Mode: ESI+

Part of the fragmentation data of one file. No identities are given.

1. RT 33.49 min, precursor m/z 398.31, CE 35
389.78 = 437 | 388.86 = 772 | 380.99 = 410
380.02 = 999 | 369.97 = 467 | 354.99 = 749
354.02 = 554 | 353.14 = 416 | 338.20 = 396
263.97 = 486

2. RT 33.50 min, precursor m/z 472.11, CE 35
471.73 = 456 | 463.21 = 890 | 462.57 = 343
459.74 = 565 | 455.57 = 409 | 454.42 = 315
453.56 = 999 | 451.57 = 370 | 393.31 = 246
382.60 = 753

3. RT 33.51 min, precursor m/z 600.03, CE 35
591.13 = 999 | 590.31 = 252 | 588.12 = 451
582.69 = 227 | 581.73 = 451 | 559.26 = 303
558.14 = 202 | 556.95 = 268 | 556.00 = 218
527.83 = 213

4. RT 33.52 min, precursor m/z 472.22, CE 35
471.82 = 306 | 462.92 = 999 | 460.08 = 931
457.03 = 234 | 455.45 = 258 | 454.10 = 398
453.26 = 268 | 451.80 = 235 | 382.91 = 368
382.29 = 659

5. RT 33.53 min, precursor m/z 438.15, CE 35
437.81 = 999 | 429.40 = 563 | 428.75 = 570
423.56 = 349 | 420.17 = 592 | 393.39 = 347
378.08 = 340 | 329.00 = 516 | 201.01 = 525
173.16 = 341

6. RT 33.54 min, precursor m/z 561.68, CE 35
552.58 = 999 | 543.69 = 162 | 520.51 = 384
504.01 = 292 | 502.94 = 51 | 497.29 = 145
495.52 = 59 | 494.72 = 62 | 472.08 = 87
446.51 = 163

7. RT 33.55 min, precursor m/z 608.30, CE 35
599.84 = 144 | 599.02 = 404 | 595.95 = 140
591.24 = 185 | 589.86 = 416 | 566.98 = 179
546.04 = 157 | 543.89 = 140 | 480.82 = 147
477.03 = 999

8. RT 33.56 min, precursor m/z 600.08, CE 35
599.72 = 290 | 591.24 = 999 | 590.35 = 575
587.69 = 479 | 582.26 = 243 | 581.59 = 457
559.35 = 301 | 558.60 = 235 | 536.04 = 286
526.23 = 255

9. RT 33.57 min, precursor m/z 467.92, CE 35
467.92 = 263 | 458.77 = 999 | 452.52 = 366
451.35 = 298 | 450.23 = 764 | 449.30 = 322
425.07 = 265 | 423.15 = 366 | 409.18 = 255
377.84 = 432

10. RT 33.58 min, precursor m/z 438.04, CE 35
437.75 = 637 | 429.37 = 270 | 428.61 = 574
420.07 = 999 | 394.82 = 303 | 394.00 = 429
374.24 = 289 | 329.19 = 301 | 200.99 = 361
173.08 = 280

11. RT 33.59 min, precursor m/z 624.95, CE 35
616.29 = 479 | 615.38 = 676 | 612.81 = 406
607.45 = 759 | 606.69 = 999 | 583.03 = 328
581.74 = 362 | 580.74 = 491 | 564.78 = 223
496.27 = 255

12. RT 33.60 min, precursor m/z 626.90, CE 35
617.85 = 999 | 614.94 = 138 | 608.95 = 575
608.04 = 237 | 606.92 = 154 | 583.12 = 323
571.82 = 152 | 563.39 = 154 | 554.20 = 165
553.42 = 140

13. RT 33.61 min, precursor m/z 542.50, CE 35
533.50 = 590 | 525.46 = 263 | 524.77 = 799
501.65 = 106 | 475.30 = 107 | 474.20 = 172
428.39 = 218 | 427.45 = 999 | 317.34 = 746
204.04 = 699

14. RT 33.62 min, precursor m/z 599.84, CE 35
599.59 = 346 | 591.38 = 999 | 590.74 = 881
590.12 = 759 | 587.47 = 441 | 582.03 = 779
581.03 = 418 | 559.06 = 637 | 535.80 = 465
525.82 = 457

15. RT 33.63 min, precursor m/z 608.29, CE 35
599.92 = 369 | 598.98 = 988 | 596.39 = 349
595.39 = 384 | 590.63 = 403 | 589.78 = 578
567.03 = 479 | 563.33 = 396 | 544.22 = 397
477.05 = 999

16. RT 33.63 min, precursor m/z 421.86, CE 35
412.67 = 855 | 404.20 = 453 | 403.12 = 828
392.90 = 468 | 378.01 = 850 | 377.08 = 613
348.97 = 432 | 348.06 = 465 | 332.04 = 999
330.95 = 741

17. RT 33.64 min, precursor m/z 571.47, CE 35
562.13 = 999 | 559.22 = 213 | 555.91 = 87
554.22 = 126 | 553.13 = 238 | 530.12 = 85
496.94 = 57 | 400.99 = 64 | 317.27 = 99
204.19 = 96

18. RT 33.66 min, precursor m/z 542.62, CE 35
534.00 = 323 | 533.34 = 434 | 525.50 = 360
524.71 = 722 | 502.18 = 90 | 474.32 = 186
428.38 = 236 | 427.49 = 999 | 317.26 = 828
204.13 = 756

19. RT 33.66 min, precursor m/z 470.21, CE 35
461.70 = 176 | 460.73 = 238 | 452.13 = 380
425.78 = 175 | 409.72 = 180 | 396.10 = 193
378.10 = 199 | 342.86 = 999 | 314.80 = 150
284.90 = 503

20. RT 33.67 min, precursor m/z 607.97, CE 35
599.56 = 658 | 598.61 = 960 | 590.31 = 259
589.66 = 523 | 566.75 = 273 | 566.00 = 450
544.36 = 330 | 540.13 = 303 | 480.69 = 300
476.94 = 999

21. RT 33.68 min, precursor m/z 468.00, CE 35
467.90 = 341 | 459.78 = 501 | 458.54 = 999
450.21 = 589 | 424.01 = 333 | 410.78 = 375
408.73 = 599 | 395.90 = 271 | 378.00 = 497
377.40 = 267

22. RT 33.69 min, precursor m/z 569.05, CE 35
559.93 = 999 | 551.44 = 243 | 550.73 = 239
528.01 = 157 | 524.69 = 163 | 511.27 = 120
502.70 = 162 | 496.57 = 103 | 453.85 = 161
423.25 = 71

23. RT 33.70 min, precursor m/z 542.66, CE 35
533.66 = 806 | 525.54 = 217 | 524.76 = 999
501.75 = 102 | 484.86 = 113 | 474.29 = 200
428.18 = 436 | 427.37 = 892 | 317.33 = 866
204.19 = 755

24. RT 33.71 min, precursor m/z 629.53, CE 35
620.35 = 999 | 616.81 = 361 | 611.99 = 519
610.90 = 325 | 588.91 = 340 | 572.92 = 266
564.99 = 314 | 563.87 = 406 | 560.30 = 271
541.12 = 249

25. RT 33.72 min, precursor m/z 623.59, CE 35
614.55 = 468 | 611.64 = 260 | 607.53 = 376
606.41 = 999 | 605.60 = 761 | 559.94 = 249
553.42 = 231 | 497.12 = 218 | 344.22 = 304
332.14 = 229

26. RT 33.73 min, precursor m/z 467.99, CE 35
467.96 = 457 | 459.64 = 626 | 458.51 = 999
452.53 = 274 | 451.30 = 295 | 450.22 = 643
449.21 = 400 | 409.03 = 455 | 403.89 = 292
377.84 = 731

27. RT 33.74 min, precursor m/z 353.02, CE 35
352.75 = 663 | 343.93 = 468 | 342.70 = 474
334.96 = 599 | 326.69 = 571 | 308.86 = 999
280.85 = 382 | 275.07 = 580 | 263.06 = 530
248.96 = 512

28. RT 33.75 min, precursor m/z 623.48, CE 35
614.87 = 226 | 614.03 = 446 | 611.80 = 290
607.43 = 347 | 606.39 = 999 | 605.64 = 342
580.33 = 240 | 559.55 = 216 | 548.83 = 181
500.44 = 178

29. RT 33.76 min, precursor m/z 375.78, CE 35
375.71 = 999 | 369.43 = 483 | 358.20 = 466
357.35 = 655 | 331.75 = 910 | 330.98 = 894
264.64 = 644 | 249.04 = 626 | 248.12 = 660
246.78 = 481

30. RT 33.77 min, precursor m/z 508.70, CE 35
500.63 = 707 | 499.86 = 892 | 499.23 = 999
490.67 = 799 | 464.96 = 360 | 449.42 = 267
448.01 = 313 | 355.15 = 579 | 226.94 = 592
199.11 = 468

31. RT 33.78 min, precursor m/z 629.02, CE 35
619.87 = 919 | 616.59 = 663 | 610.81 = 999
609.31 = 392 | 573.04 = 853 | 564.57 = 783
540.89 = 427 | 510.92 = 394 | 509.08 = 665
459.96 = 423

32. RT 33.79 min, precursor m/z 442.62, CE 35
442.90 = 366 | 433.50 = 999 | 430.26 = 619
425.15 = 621 | 424.19 = 697 | 398.22 = 671
384.80 = 343 | 383.31 = 333 | 370.97 = 379
315.05 = 401

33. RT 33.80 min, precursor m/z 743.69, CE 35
731.70 = 348 | 728.53 = 563 | 725.82 = 298
599.48 = 691 | 581.45 = 384 | 500.39 = 458
482.33 = 311 | 387.28 = 999 | 275.39 = 256
258.18 = 703

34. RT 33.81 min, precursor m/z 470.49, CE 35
461.04 = 284 | 458.88 = 219 | 452.45 = 365
451.70 = 205 | 427.04 = 201 | 426.04 = 179
425.30 = 179 | 378.02 = 187 | 342.86 = 999
285.03 = 563

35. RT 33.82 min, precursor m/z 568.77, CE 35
559.74 = 999 | 551.00 = 453 | 527.96 = 96
524.74 = 214 | 511.25 = 131 | 506.11 = 122
502.26 = 122 | 496.96 = 104 | 453.61 = 179
445.16 = 84

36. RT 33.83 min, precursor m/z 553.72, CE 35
545.37 = 98 | 544.62 = 999 | 535.45 = 110
512.99 = 328 | 512.29 = 127 | 496.44 = 142
495.70 = 597 | 463.96 = 507 | 438.43 = 716
406.46 = 361

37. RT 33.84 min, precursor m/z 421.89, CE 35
412.58 = 744 | 404.20 = 447 | 403.16 = 855
392.95 = 751 | 377.98 = 779 | 376.97 = 421
349.07 = 711 | 346.97 = 424 | 331.90 = 999
330.93 = 708

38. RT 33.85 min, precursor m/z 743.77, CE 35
731.75 = 277 | 728.59 = 519 | 726.04 = 428
668.51 = 215 | 599.45 = 590 | 581.36 = 321
500.28 = 473 | 482.29 = 293 | 387.35 = 999
258.10 = 490

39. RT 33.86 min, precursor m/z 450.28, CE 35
449.93 = 382 | 440.93 = 999 | 435.09 = 238
432.90 = 260 | 432.10 = 476 | 407.00 = 369
405.98 = 328 | 376.77 = 278 | 322.97 = 530
322.02 = 313

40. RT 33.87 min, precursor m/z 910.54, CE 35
895.61 = 28 | 892.68 = 39 | 891.89 = 29
852.70 = 24 | 840.43 = 23 | 829.42 = 36
820.49 = 31 | 818.02 = 999

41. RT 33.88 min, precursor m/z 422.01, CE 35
421.80 = 279 | 412.78 = 918 | 404.16 = 394
403.22 = 439 | 377.87 = 474 | 365.46 = 236
362.90 = 231 | 349.20 = 258 | 331.90 = 999
317.94 = 291

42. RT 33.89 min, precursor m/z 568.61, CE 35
560.35 = 113 | 559.54 = 999 | 551.05 = 392
550.19 = 177 | 527.59 = 146 | 524.85 = 94
511.28 = 170 | 502.24 = 137 | 497.06 = 90
453.89 = 118

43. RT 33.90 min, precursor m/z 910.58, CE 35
892.98 = 34 | 892.05 = 27 | 818.05 = 999
797.48 = 23

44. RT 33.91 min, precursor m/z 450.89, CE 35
451.00 = 444 | 441.62 = 999 | 439.48 = 255
435.77 = 257 | 433.15 = 548 | 432.08 = 407
407.93 = 245 | 407.03 = 513 | 393.20 = 414
376.92 = 353

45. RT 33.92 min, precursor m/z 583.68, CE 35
575.55 = 188 | 574.58 = 999 | 571.48 = 177
568.35 = 362 | 567.27 = 576 | 566.23 = 388
563.32 = 239 | 462.46 = 145 | 439.21 = 368
243.15 = 198

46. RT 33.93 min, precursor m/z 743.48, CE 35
731.50 = 306 | 728.64 = 504 | 725.80 = 363
599.42 = 492 | 581.36 = 367 | 500.34 = 469
482.28 = 303 | 387.34 = 999 | 275.25 = 212
258.15 = 507

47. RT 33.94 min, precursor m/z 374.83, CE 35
368.36 = 281 | 365.88 = 597 | 357.05 = 410
356.12 = 226 | 330.79 = 720 | 318.29 = 396
315.00 = 323 | 247.89 = 999 | 247.20 = 331
217.85 = 308

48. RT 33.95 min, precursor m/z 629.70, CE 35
620.33 = 145 | 617.05 = 118 | 611.84 = 140
572.92 = 999 | 564.17 = 546 | 554.83 = 112
540.94 = 265 | 508.88 = 210 | 504.44 = 117
460.01 = 204

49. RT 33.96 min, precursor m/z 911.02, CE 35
818.08 = 999

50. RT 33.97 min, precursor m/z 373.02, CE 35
372.90 = 999 | 363.85 = 438 | 362.64 = 573
355.15 = 942 | 328.90 = 551 | 328.16 = 377
316.85 = 489 | 246.91 = 352 | 245.92 = 591
242.93 = 332

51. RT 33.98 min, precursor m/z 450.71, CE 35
442.02 = 430 | 441.18 = 999 | 433.06 = 407
432.12 = 436 | 407.14 = 347 | 393.24 = 438
379.08 = 239 | 377.09 = 261 | 323.04 = 620
322.02 = 269

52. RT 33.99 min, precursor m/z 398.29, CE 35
388.76 = 491 | 383.76 = 757 | 381.06 = 350
380.09 = 999 | 370.88 = 445 | 369.95 = 419
354.99 = 377 | 354.02 = 954 | 342.86 = 376
338.14 = 481

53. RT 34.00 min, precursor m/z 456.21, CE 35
455.99 = 201 | 446.92 = 999 | 445.04 = 218
443.86 = 559 | 437.86 = 692 | 412.89 = 232
412.01 = 388 | 399.10 = 869 | 381.18 = 216
270.89 = 250

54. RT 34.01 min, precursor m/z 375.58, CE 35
375.92 = 521 | 365.87 = 622 | 358.08 = 552
357.17 = 934 | 331.88 = 976 | 330.97 = 788
249.02 = 613 | 248.01 = 999 | 246.85 = 550
118.90 = 533

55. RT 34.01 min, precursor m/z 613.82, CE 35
605.47 = 646 | 604.75 = 966 | 601.25 = 538
596.11 = 999 | 595.21 = 578 | 571.06 = 412
570.03 = 400 | 569.26 = 437 | 541.40 = 453
486.30 = 620

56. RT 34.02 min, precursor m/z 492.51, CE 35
492.75 = 329 | 483.58 = 873 | 482.92 = 521
475.06 = 503 | 474.04 = 999 | 448.09 = 381
430.87 = 392 | 429.20 = 305 | 428.21 = 428
364.80 = 313

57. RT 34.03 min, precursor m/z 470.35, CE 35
461.24 = 357 | 460.25 = 165 | 455.86 = 165
454.57 = 147 | 453.07 = 182 | 452.06 = 371
428.30 = 143 | 426.20 = 233 | 342.98 = 999
284.83 = 373

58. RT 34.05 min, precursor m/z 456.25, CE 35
447.66 = 740 | 446.52 = 999 | 442.27 = 370
438.20 = 723 | 437.35 = 416 | 399.05 = 522
396.18 = 309 | 394.76 = 248 | 318.32 = 308
270.83 = 373

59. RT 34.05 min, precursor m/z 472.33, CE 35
463.46 = 729 | 462.84 = 374 | 461.17 = 150
460.04 = 999 | 455.28 = 270 | 454.04 = 140
451.72 = 451 | 399.27 = 185 | 382.46 = 836
307.08 = 152

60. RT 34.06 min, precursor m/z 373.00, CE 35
372.87 = 999 | 363.79 = 556 | 355.03 = 779
354.33 = 501 | 346.74 = 441 | 344.80 = 450
328.71 = 877 | 316.82 = 590 | 299.05 = 461
245.86 = 849

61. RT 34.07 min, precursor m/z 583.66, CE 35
575.16 = 988 | 574.32 = 999 | 571.63 = 403
570.96 = 207 | 567.45 = 735 | 565.62 = 428
469.26 = 278 | 440.24 = 192 | 439.44 = 433
242.97 = 244

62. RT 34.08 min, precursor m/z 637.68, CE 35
628.73 = 720 | 627.62 = 420 | 623.93 = 569
620.03 = 999 | 619.08 = 909 | 596.01 = 404
593.68 = 423 | 592.99 = 372 | 573.18 = 418
567.94 = 338

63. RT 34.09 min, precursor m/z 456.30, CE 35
448.04 = 999 | 446.67 = 688 | 438.10 = 516
435.98 = 229 | 415.20 = 273 | 412.25 = 431
399.75 = 223 | 398.99 = 779 | 392.89 = 640
363.93 = 279

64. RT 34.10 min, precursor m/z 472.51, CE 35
463.32 = 971 | 460.10 = 999 | 455.30 = 295
454.12 = 324 | 451.83 = 321 | 410.78 = 208
399.12 = 305 | 382.53 = 688 | 345.00 = 209
337.24 = 355

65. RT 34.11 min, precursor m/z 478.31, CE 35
469.57 = 905 | 468.86 = 748 | 466.77 = 522
461.19 = 529 | 460.02 = 999 | 434.85 = 510
434.08 = 655 | 417.63 = 530 | 405.49 = 701
350.74 = 538

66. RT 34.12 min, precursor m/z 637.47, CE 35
628.69 = 735 | 627.99 = 634 | 625.42 = 999
619.92 = 406 | 619.08 = 620 | 617.00 = 304
594.95 = 393 | 594.03 = 277 | 593.06 = 275
572.97 = 320

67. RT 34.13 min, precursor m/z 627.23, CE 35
618.12 = 999 | 615.28 = 571 | 610.07 = 519
609.06 = 542 | 608.20 = 229 | 586.05 = 264
567.07 = 213 | 564.00 = 283 | 562.77 = 216
554.81 = 378

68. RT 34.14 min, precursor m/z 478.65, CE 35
469.31 = 804 | 463.57 = 551 | 461.18 = 653
459.93 = 999 | 434.88 = 667 | 433.82 = 865
406.63 = 433 | 399.43 = 519 | 362.89 = 451
360.96 = 479

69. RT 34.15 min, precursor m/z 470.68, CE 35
470.74 = 352 | 461.53 = 580 | 460.66 = 347
458.47 = 273 | 453.26 = 532 | 452.28 = 950
426.99 = 341 | 381.02 = 389 | 342.88 = 999
284.95 = 642

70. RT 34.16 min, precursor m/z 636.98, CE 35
636.86 = 285 | 628.36 = 673 | 627.39 = 354
624.48 = 328 | 622.19 = 391 | 618.70 = 999
594.34 = 298 | 593.03 = 437 | 567.10 = 210
510.06 = 226

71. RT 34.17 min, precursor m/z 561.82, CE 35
553.42 = 60 | 552.49 = 999 | 543.66 = 173
520.54 = 415 | 504.04 = 307 | 497.85 = 49
497.24 = 142 | 495.07 = 102 | 471.80 = 60
446.24 = 105

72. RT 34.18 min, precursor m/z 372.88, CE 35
372.75 = 998 | 363.85 = 551 | 362.91 = 558
355.09 = 999 | 354.13 = 424 | 344.59 = 508
328.86 = 917 | 317.01 = 459 | 300.99 = 408
245.92 = 712

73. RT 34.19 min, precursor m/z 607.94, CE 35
599.13 = 999 | 598.35 = 523 | 595.33 = 232
589.75 = 630 | 567.15 = 249 | 566.03 = 404
564.79 = 251 | 563.58 = 556 | 480.80 = 229
476.91 = 342

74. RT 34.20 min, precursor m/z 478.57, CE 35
469.81 = 996 | 468.97 = 749 | 463.22 = 791
461.24 = 962 | 460.11 = 999 | 434.93 = 554
434.09 = 891 | 406.00 = 629 | 399.50 = 475
361.03 = 593

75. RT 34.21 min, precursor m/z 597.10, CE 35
588.15 = 999 | 585.00 = 558 | 581.86 = 648
579.38 = 411 | 578.60 = 326 | 540.93 = 554
539.18 = 268 | 533.36 = 527 | 532.14 = 397
509.17 = 754

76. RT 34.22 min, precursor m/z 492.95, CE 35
492.78 = 407 | 484.07 = 999 | 483.24 = 507
480.73 = 279 | 475.11 = 790 | 474.27 = 872
448.61 = 581 | 435.89 = 512 | 428.47 = 494
418.56 = 293

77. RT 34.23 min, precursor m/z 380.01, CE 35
379.81 = 595 | 371.09 = 362 | 370.32 = 468
367.89 = 550 | 362.03 = 613 | 335.93 = 999
334.98 = 417 | 309.60 = 388 | 307.62 = 965
291.76 = 565

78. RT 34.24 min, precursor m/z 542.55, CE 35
533.54 = 792 | 525.53 = 329 | 524.80 = 983
501.68 = 125 | 475.23 = 136 | 474.20 = 210
428.18 = 496 | 427.29 = 873 | 317.35 = 999
204.02 = 840

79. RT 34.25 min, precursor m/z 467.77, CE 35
450.07 = 415 | 449.19 = 370 | 446.66 = 339
410.81 = 999 | 408.71 = 238 | 406.21 = 229
393.28 = 253 | 377.72 = 402 | 376.04 = 367
374.97 = 209

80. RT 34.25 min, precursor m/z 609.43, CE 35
600.95 = 302 | 600.01 = 999 | 597.52 = 239
591.73 = 429 | 590.82 = 266 | 567.70 = 257
566.20 = 275 | 564.67 = 217 | 536.41 = 285
499.94 = 212

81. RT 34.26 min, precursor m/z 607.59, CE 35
598.88 = 624 | 598.09 = 966 | 595.21 = 407
590.23 = 442 | 589.48 = 719 | 566.53 = 999
563.73 = 396 | 548.10 = 374 | 535.65 = 397
532.68 = 393

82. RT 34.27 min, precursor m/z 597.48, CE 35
589.00 = 344 | 588.14 = 544 | 585.44 = 387
582.07 = 999 | 579.44 = 325 | 555.07 = 183
534.35 = 241 | 533.46 = 306 | 532.65 = 460
509.02 = 432

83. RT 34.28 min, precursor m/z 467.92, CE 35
467.74 = 327 | 458.73 = 915 | 452.83 = 338
450.15 = 983 | 449.45 = 358 | 410.63 = 999
408.33 = 444 | 407.24 = 313 | 406.10 = 324
377.78 = 662

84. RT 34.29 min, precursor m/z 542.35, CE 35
533.97 = 251 | 533.34 = 453 | 525.51 = 226
524.68 = 966 | 475.28 = 133 | 474.16 = 175
428.37 = 247 | 427.45 = 999 | 317.27 = 916
203.97 = 790

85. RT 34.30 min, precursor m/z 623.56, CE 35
614.34 = 417 | 612.13 = 232 | 611.18 = 458
607.42 = 435 | 606.51 = 999 | 605.39 = 490
579.81 = 140 | 563.46 = 195 | 555.93 = 155
344.22 = 162

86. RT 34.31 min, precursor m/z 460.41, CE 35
451.26 = 999 | 450.18 = 453 | 445.41 = 456
443.27 = 467 | 442.17 = 645 | 416.96 = 487
416.06 = 387 | 403.96 = 276 | 387.93 = 387
355.11 = 370

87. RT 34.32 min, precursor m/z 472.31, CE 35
463.22 = 848 | 462.58 = 727 | 460.00 = 815
455.47 = 538 | 454.16 = 999 | 451.84 = 500
428.10 = 394 | 414.91 = 529 | 398.97 = 442
382.33 = 822

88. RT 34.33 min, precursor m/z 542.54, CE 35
533.55 = 662 | 525.43 = 282 | 524.73 = 720
502.05 = 86 | 474.32 = 186 | 428.44 = 253
427.44 = 999 | 317.24 = 848 | 204.08 = 788
186.18 = 97

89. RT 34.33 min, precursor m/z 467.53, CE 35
452.34 = 220 | 450.04 = 278 | 446.71 = 359
410.63 = 999 | 408.73 = 241 | 406.32 = 185
395.35 = 220 | 377.75 = 329 | 375.97 = 195
374.99 = 205

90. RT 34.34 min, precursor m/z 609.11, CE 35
600.75 = 452 | 599.80 = 999 | 597.55 = 579
596.68 = 500 | 591.15 = 983 | 567.99 = 469
565.40 = 402 | 549.05 = 260 | 527.85 = 321
477.34 = 267

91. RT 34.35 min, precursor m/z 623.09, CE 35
614.71 = 182 | 613.90 = 337 | 611.46 = 258
610.47 = 226 | 606.47 = 999 | 605.46 = 726
604.75 = 292 | 431.28 = 198 | 403.32 = 131
344.33 = 251

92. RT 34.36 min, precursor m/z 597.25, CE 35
588.17 = 762 | 585.21 = 506 | 582.06 = 999
579.03 = 504 | 541.03 = 278 | 533.26 = 335
526.19 = 189 | 509.54 = 265 | 508.90 = 356
505.65 = 264

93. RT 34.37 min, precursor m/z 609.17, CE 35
600.61 = 360 | 599.85 = 999 | 597.72 = 490
597.09 = 463 | 591.38 = 598 | 568.20 = 288
566.68 = 453 | 565.61 = 448 | 537.79 = 304
534.96 = 305

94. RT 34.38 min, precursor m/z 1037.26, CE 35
1019.67 = 270 | 1018.96 = 999 | 894.54 = 283
842.46 = 126 | 779.39 = 257 | 686.44 = 151
599.42 = 309 | 577.40 = 210 | 500.34 = 131
387.29 = 125

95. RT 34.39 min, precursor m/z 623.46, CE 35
614.82 = 210 | 614.01 = 241 | 610.74 = 273
607.82 = 225 | 606.36 = 999 | 605.42 = 660
563.48 = 215 | 559.32 = 200 | 555.92 = 192
344.39 = 290

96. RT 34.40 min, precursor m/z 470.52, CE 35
470.84 = 204 | 461.37 = 318 | 453.19 = 182
451.78 = 319 | 427.08 = 155 | 425.92 = 254
378.05 = 174 | 342.92 = 999 | 315.01 = 166
284.84 = 410

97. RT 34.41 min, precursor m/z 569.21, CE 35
559.96 = 999 | 551.91 = 74 | 551.01 = 350
528.14 = 146 | 524.74 = 144 | 511.21 = 141
508.96 = 71 | 502.61 = 154 | 497.05 = 80
453.68 = 142

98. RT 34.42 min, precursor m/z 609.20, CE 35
608.87 = 219 | 599.99 = 860 | 597.46 = 999
591.07 = 568 | 589.29 = 353 | 566.13 = 592
548.91 = 249 | 544.64 = 240 | 537.82 = 291
476.89 = 313

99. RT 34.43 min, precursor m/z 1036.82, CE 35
1019.07 = 999 | 1018.44 = 678 | 894.49 = 406
842.50 = 218 | 779.53 = 449 | 755.41 = 325
599.42 = 372 | 581.24 = 221 | 577.41 = 335
387.28 = 228

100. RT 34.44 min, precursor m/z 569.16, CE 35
559.99 = 999 | 551.44 = 249 | 550.76 = 255
527.59 = 161 | 524.68 = 155 | 511.55 = 149
506.10 = 95 | 502.92 = 108 | 502.26 = 87
453.92 = 190
